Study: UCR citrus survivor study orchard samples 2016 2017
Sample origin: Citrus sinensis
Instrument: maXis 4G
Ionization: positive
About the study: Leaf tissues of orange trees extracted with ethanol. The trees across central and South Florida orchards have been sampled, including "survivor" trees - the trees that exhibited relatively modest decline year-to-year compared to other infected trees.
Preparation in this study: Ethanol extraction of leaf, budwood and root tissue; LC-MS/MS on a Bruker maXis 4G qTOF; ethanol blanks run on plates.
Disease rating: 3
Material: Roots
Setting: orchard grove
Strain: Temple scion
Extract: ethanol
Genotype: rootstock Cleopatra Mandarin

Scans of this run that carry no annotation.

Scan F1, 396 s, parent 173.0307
#Mass	RA
81.070	92
112.042	48
122.018	211
132.005	167
149.019	88
150.014	999
151.023	75
167.950	92

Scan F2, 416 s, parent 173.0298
#Mass	RA
84.962	79
92.951	54
122.017	70
126.997	76
131.931	54
131.973	92
131.987	82
132.003	190
143.983	89
150.015	999
161.992	54

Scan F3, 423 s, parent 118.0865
#Mass	RA
117.962	44
118.066	121
118.087	999
118.126	128

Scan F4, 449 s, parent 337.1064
#Mass	RA
113.060	78
197.054	84
260.911	110
272.893	114
308.132	104
308.902	68
311.878	81
312.834	94
312.918	75
313.001	68
315.119	65
316.918	104
333.898	81
337.109	999

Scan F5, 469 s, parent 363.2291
#Mass	RA
95.885	61
98.985	999
116.995	61
142.980	58
151.035	83
154.929	61
188.973	61
211.115	81
272.954	74
290.955	61
308.018	63
309.910	110
323.241	99
345.226	72

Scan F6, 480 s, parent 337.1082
#Mass	RA
166.057	77
229.085	94
247.004	104
266.955	84
279.087	80
282.967	94
298.090	104
305.902	101
309.885	80
312.909	84
312.995	115
328.373	104
328.879	111
337.107	999

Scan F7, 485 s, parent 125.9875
#Mass	RA
84.960	999
102.971	179
120.988	68
125.989	138

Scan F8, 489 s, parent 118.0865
#Mass	RA
116.970	54
117.064	59
117.075	54
117.951	155
118.088	999

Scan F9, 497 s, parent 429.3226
#Mass	RA
165.130	61
298.177	75
310.915	67
343.930	67
375.946	71
384.856	75
388.890	92
391.363	69
394.843	84
395.327	63
404.882	69
404.958	71
412.244	67
429.320	999

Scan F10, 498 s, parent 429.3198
#Mass	RA
154.996	100
173.001	118
204.886	111
240.998	100
322.876	130
330.393	133
337.890	118
345.003	115
345.368	122
350.874	100
382.192	107
389.852	204
394.102	118
429.316	999

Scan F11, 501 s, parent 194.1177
#Mass	RA
88.933	162
95.081	88
135.011	93
135.045	260
166.037	142
170.048	206
173.025	191
180.913	118
189.929	54
190.975	78
191.047	147
194.116	999

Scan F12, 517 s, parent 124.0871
#Mass	RA
84.960	176
115.961	81
124.089	999

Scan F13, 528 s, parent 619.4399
#Mass	RA
200.083	30
245.931	35
249.946	37
309.177	35
312.931	29
369.035	36
398.336	35
416.821	40
444.860	34
478.261	31
552.234	51
597.216	39
609.702	31
619.441	999

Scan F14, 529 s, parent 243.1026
#Mass	RA
119.958	120
131.049	148
185.054	141
189.053	999
201.052	169
210.054	260
213.085	91
230.935	183
236.917	134

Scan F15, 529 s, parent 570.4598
#Mass	RA
89.061	306
102.069	133
133.085	608
177.108	164
229.089	164
302.892	129
362.088	138
371.226	377
384.424	138
462.946	124
500.002	155
516.146	195
522.759	178
570.457	999

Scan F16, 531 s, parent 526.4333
#Mass	RA
133.088	193
210.119	152
327.202	933
349.893	234
369.871	123
381.293	127
383.841	148
419.053	119
430.795	119
434.838	123
474.533	132
490.826	148
495.315	144
526.430	999

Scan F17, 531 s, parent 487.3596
#Mass	RA
199.100	40
308.378	50
348.852	33
373.853	33
382.809	37
388.829	46
389.858	32
417.819	31
436.324	46
437.198	34
446.883	40
459.833	42
478.677	40
487.361	999

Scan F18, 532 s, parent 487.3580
#Mass	RA
158.014	48
241.879	59
314.853	62
325.862	64
363.771	50
378.857	57
381.849	57
406.835	102
406.875	64
417.460	57
424.835	57
478.466	50
485.835	50
487.362	999

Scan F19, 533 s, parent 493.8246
#Mass	RA
232.082	35
250.162	45
265.126	34
277.188	30
297.893	31
298.898	48
303.153	34
380.247	43
384.902	31
423.281	58
429.358	37
435.778	34
491.692	38
493.822	999

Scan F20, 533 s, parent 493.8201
#Mass	RA
98.130	27
166.126	25
244.153	28
351.378	24
405.763	24
420.810	30
429.015	28
437.286	36
452.843	26
459.497	33
479.828	30
480.306	24
485.810	39
493.820	999

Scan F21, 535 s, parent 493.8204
#Mass	RA
169.119	63
260.916	66
335.372	55
369.871	55
370.112	57
399.824	61
404.338	57
423.285	61
432.830	78
449.924	63
472.323	64
478.493	87
479.832	82
493.822	999

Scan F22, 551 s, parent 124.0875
#Mass	RA
113.963	29
124.087	999

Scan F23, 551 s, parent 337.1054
#Mass	RA
84.957	102
258.117	111
271.904	170
273.081	115
276.738	170
281.895	94
290.899	106
292.973	115
297.886	98
300.891	136
309.872	98
320.917	106
332.852	157
337.108	999

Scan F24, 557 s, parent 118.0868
#Mass	RA
116.972	119
117.053	69
117.957	34
118.019	99
118.086	999
118.112	46

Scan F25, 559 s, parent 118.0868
#Mass	RA
115.967	46
118.086	999

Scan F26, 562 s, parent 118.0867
#Mass	RA
94.944	74
118.086	999

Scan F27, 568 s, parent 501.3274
#Mass	RA
205.031	120
241.159	115
252.871	160
273.888	124
300.900	115
330.850	147
338.898	129
392.860	142
421.988	129
429.847	115
434.459	115
448.822	164
492.786	169
501.331	999

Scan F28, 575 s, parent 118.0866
#Mass	RA
76.934	115
118.086	999

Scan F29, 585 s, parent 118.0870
#Mass	RA
116.970	198
117.071	123
117.959	89
117.978	106
118.087	999

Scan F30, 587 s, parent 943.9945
#Mass	RA
80.945	106
258.964	92
606.729	99
644.713	117
665.037	89
677.894	89
699.142	117
704.710	103
712.692	96
734.144	117
735.520	128
833.350	92
878.158	177
943.986	999

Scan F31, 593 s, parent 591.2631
#Mass	RA
445.201	84
446.194	59
447.222	109
459.201	70
459.230	52
460.223	111
487.251	182
492.251	51
505.223	103
531.242	169
532.245	119
533.255	264
542.797	49
591.263	999

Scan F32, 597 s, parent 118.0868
#Mass	RA
116.971	436
117.077	70
117.978	126
118.053	85
118.085	999

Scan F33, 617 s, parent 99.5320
#Mass	RA
88.008	622
97.010	999

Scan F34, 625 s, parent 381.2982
#Mass	RA
128.112	124
128.954	158
130.042	120
139.981	143
174.900	158
308.889	139
313.142	344
324.380	182
328.344	139
344.664	158
351.869	139
359.867	139
378.773	143
381.303	999

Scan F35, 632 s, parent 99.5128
#Mass	RA
88.010	494
88.025	517
97.011	999
97.029	258

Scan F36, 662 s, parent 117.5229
#Mass	RA
76.932	999
104.943	270

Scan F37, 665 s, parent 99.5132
#Mass	RA
88.004	458
88.023	520
97.005	999

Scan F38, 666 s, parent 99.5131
#Mass	RA
88.024	198
97.011	999
98.007	198
99.512	822

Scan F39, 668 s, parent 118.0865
#Mass	RA
94.944	44
118.088	999

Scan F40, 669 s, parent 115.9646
#Mass	RA
74.938	77
115.965	999

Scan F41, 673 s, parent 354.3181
#Mass	RA
75.028	113
143.091	113
175.142	105
181.196	116
261.113	120
263.121	105
274.882	101
300.152	90
307.273	98
330.883	90
331.302	597
339.787	113
349.312	184
354.320	999

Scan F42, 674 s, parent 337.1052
#Mass	RA
102.968	72
141.163	85
146.907	95
213.916	85
230.877	75
243.053	112
270.858	75
280.845	72
290.262	89
292.830	75
315.857	68
334.867	123
335.258	136
337.105	999

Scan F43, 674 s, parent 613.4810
#Mass	RA
109.101	186
147.113	117
179.002	143
209.909	117
241.179	138
259.207	112
261.221	134
318.957	117
335.263	160
421.318	138
421.353	121
595.471	221
597.663	117
613.477	999

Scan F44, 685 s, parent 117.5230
#Mass	RA
94.943	999
98.981	571
112.955	892
115.965	821

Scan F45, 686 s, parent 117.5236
#Mass	RA
94.944	999
104.941	908
112.954	726

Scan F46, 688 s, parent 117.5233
#Mass	RA
75.058	454
94.013	999

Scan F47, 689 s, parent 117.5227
#Mass	RA
76.935	999
93.948	999

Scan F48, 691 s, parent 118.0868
#Mass	RA
103.959	45
118.086	999

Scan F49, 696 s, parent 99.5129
#Mass	RA
84.501	344
97.010	784
97.511	236
99.511	999

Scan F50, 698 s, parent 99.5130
#Mass	RA
88.005	265
89.003	313
97.012	999
98.010	217

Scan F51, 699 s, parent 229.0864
#Mass	RA
131.040	85
132.086	95
161.002	54
161.061	66
165.965	63
175.040	92
183.081	63
184.892	60
188.096	66
200.055	120
206.024	63
213.055	117
214.066	262
229.084	999

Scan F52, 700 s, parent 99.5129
#Mass	RA
88.005	226
89.998	219
92.950	164
97.011	999

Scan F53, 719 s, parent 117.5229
#Mass	RA
94.947	489
113.028	999
113.070	265

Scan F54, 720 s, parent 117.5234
#Mass	RA
75.055	925
77.933	666
94.945	999
95.017	777
103.957	740

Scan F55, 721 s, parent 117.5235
#Mass	RA
76.936	548
94.944	999
115.969	290

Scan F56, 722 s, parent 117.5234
#Mass	RA
76.933	999
94.942	369

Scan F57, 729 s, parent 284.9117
#Mass	RA
116.971	129
210.882	136
221.869	98
228.894	110
233.898	295
240.870	132
251.912	121
256.894	151
259.866	106
259.901	182
261.893	549
271.912	102
279.907	999
280.904	121

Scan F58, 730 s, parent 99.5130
#Mass	RA
79.000	133
86.988	194
88.006	236
97.012	999

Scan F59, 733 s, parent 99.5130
#Mass	RA
78.632	107
87.515	193
88.006	440
97.011	945
97.512	166
99.510	999

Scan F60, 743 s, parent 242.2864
#Mass	RA
95.060	464
125.092	571
145.073	500
175.038	428
183.106	624
184.890	553
185.101	321
189.062	731
201.978	410
208.886	321
211.887	321
220.908	999
228.896	357
233.831	410

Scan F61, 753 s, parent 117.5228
#Mass	RA
76.933	999
94.944	555

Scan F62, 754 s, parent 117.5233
#Mass	RA
94.942	999
115.962	956

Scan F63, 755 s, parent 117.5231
#Mass	RA
76.922	631
94.919	508
104.015	578
112.957	999
115.965	701

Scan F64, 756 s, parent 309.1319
#Mass	RA
117.070	105
137.139	148
165.164	105
184.027	105
184.875	118
194.889	80
210.895	84
239.136	135
242.846	89
243.888	84
268.123	156
277.053	97
307.099	101
309.133	999

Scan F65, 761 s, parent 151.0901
#Mass	RA
110.053	108
110.070	283
111.070	182
123.078	169
124.087	175
125.111	175
133.077	189
133.931	122
134.070	128
151.092	999

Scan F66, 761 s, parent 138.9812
#Mass	RA
96.062	682
97.043	533
98.094	366
110.072	333
112.114	216
115.963	682
116.971	999
120.965	400
122.046	366
123.066	200
138.979	583

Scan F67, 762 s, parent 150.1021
#Mass	RA
80.950	76
116.973	82
119.088	69
132.100	44
134.082	107
135.068	72
150.105	999

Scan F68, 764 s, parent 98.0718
#Mass	RA
92.950	232
98.072	999

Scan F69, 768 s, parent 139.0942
#Mass	RA
80.948	656
96.971	968
98.045	874
111.083	999
115.954	999
115.969	843

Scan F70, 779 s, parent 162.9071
#Mass	RA
81.070	259
110.089	270
117.980	329
119.078	400
125.076	341
126.962	376
127.977	259
147.057	247
147.089	564
162.910	999

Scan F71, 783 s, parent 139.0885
#Mass	RA
78.961	141
82.942	93
93.947	68
98.063	132
110.100	127
116.973	156
121.074	83
123.062	180
126.966	112
139.088	999

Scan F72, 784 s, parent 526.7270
#Mass	RA
162.911	134
188.883	102
188.905	333
190.901	999
191.902	204
208.913	236
286.999	102
308.906	148
358.831	240
368.802	106
412.085	134
434.824	125
484.679	148
523.620	130

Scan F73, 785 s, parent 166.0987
#Mass	RA
108.044	94
124.088	368
125.081	484
127.090	79
138.105	105
148.087	225
166.098	999

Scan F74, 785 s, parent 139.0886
#Mass	RA
99.088	266
116.974	999
119.956	455
124.074	316
125.958	253
133.975	304
139.089	721

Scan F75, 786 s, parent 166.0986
#Mass	RA
83.063	111
85.040	74
123.075	123
123.092	131
124.089	201
125.066	180
125.083	262
148.084	258
158.032	131
166.100	999

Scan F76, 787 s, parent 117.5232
#Mass	RA
76.934	967
85.042	655
91.056	811
114.954	655
115.964	999

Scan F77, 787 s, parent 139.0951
#Mass	RA
82.068	385
99.061	631
99.079	403
111.073	596
116.972	999
118.058	421
119.954	315
120.057	403
124.071	368
134.978	315

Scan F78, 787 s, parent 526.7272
#Mass	RA
90.964	67
135.973	64
160.968	78
190.902	999
191.895	117
192.907	108
208.914	262
257.012	67
284.817	113
309.039	73
358.818	62
360.183	64
449.255	76
478.881	60

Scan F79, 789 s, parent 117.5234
#Mass	RA
116.944	153
116.971	999
117.043	201
117.060	218
117.077	218
117.109	242
117.960	491

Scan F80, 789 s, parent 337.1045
#Mass	RA
82.944	540
92.052	999
111.053	486
167.919	837
172.174	567
192.979	513
207.097	594
252.870	756
253.885	621
268.228	837
279.246	594
310.807	513
321.310	567
335.218	324

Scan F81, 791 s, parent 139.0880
#Mass	RA
80.947	351
84.062	607
97.053	351
115.967	310
116.973	999
120.961	202

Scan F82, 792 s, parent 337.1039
#Mass	RA
97.061	82
196.864	116
206.083	99
221.163	134
237.041	108
254.844	73
272.872	69
289.054	69
297.013	90
303.287	56
320.071	82
335.120	82
335.219	86
337.108	999

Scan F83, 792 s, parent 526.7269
#Mass	RA
82.941	92
149.970	115
156.993	92
179.068	139
190.900	999
191.065	92
192.904	307
218.937	96
238.016	103
268.981	96
300.888	115
436.801	107
461.882	100
485.050	127

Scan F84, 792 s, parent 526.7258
#Mass	RA
80.952	103
133.082	103
188.909	128
190.839	150
190.902	999
191.902	182
206.920	111
208.912	303
218.853	111
220.850	93
263.072	107
447.755	103
523.606	125
524.159	111

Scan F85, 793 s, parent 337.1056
#Mass	RA
111.120	79
164.151	79
172.981	87
178.082	79
190.908	75
198.925	108
201.002	96
295.857	104
302.375	87
337.106	999

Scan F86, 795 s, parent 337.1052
#Mass	RA
123.043	103
218.045	93
254.210	93
275.912	61
279.187	64
288.874	61
310.855	68
322.310	82
335.158	68
335.214	82
335.242	71
337.107	999

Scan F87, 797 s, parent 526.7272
#Mass	RA
166.085	113
175.957	74
184.885	113
189.112	82
190.901	999
191.904	173
208.911	212
211.885	105
238.858	79
292.838	96
358.815	110
359.816	122
450.814	91
480.982	76

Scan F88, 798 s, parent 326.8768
#Mass	RA
90.974	373
115.962	212
116.972	282
158.965	368
217.888	212
228.897	252
233.898	596
238.876	404
243.882	272
261.896	999
263.892	434
279.909	282
281.901	318
284.915	626

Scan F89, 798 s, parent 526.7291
#Mass	RA
80.945	104
158.026	89
184.885	178
190.861	76
190.901	999
191.903	160
193.086	61
208.917	180
209.916	81
230.894	71
306.894	74
356.763	64
402.908	69
477.992	61

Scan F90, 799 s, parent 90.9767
#Mass	RA
86.534	131
88.003	999
89.001	453
90.976	146

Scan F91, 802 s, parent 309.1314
#Mass	RA
82.944	68
125.081	48
140.902	75
197.082	58
207.075	116
221.154	88
251.059	61
267.095	82
280.992	58
305.998	37
309.133	999
